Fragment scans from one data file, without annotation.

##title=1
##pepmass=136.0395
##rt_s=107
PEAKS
80.0495 | 38
108.0444 | 53
136.0394 | 100

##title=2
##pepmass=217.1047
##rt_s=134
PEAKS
217.1047 | 100

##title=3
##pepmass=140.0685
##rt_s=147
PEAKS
84.9599 | 34
91.0277 | 10
97.9916 | 20
102.0340 | 66
102.0915 | 9
102.9704 | 12
104.1071 | 34
110.0202 | 67
111.0204 | 17
113.9639 | 67
118.0864 | 13
120.9810 | 12
122.0194 | 13
125.9865 | 100
128.9509 | 14
130.9667 | 17
131.9745 | 12
140.0685 | 59

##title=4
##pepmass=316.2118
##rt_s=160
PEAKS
84.9598 | 19
97.9915 | 15
102.0340 | 100
104.1071 | 12
110.0202 | 51
111.0204 | 12
113.9638 | 41
125.9864 | 55
140.0684 | 18
143.9970 | 20
145.0354 | 23
147.0310 | 14
154.9904 | 31
158.9615 | 16
167.0130 | 53
171.9931 | 11
182.9854 | 21
316.2118 | 24

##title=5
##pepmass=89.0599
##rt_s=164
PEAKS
61.0287 | 100
72.9372 | 14
87.0042 | 49

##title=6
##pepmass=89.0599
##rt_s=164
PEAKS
61.0287 | 100
72.9372 | 30
87.0042 | 91

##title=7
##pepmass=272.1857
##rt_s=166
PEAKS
272.1857 | 100

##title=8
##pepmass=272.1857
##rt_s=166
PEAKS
58.0654 | 56
123.1169 | 13
272.1858 | 100

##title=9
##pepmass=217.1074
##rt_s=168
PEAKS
83.0493 | 13
89.0599 | 14
101.0599 | 13
111.0443 | 54
129.0548 | 17
155.0706 | 90
173.0813 | 88
199.0969 | 11
217.1074 | 100

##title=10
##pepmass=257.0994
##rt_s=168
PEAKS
257.0995 | 100

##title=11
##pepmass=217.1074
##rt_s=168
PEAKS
83.0493 | 14
89.0599 | 14
101.0599 | 14
111.0442 | 56
129.0548 | 16
155.0705 | 93
173.0812 | 93
199.0968 | 11
217.1074 | 100

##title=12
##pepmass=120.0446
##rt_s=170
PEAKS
65.0388 | 19
92.0497 | 100
120.0447 | 93
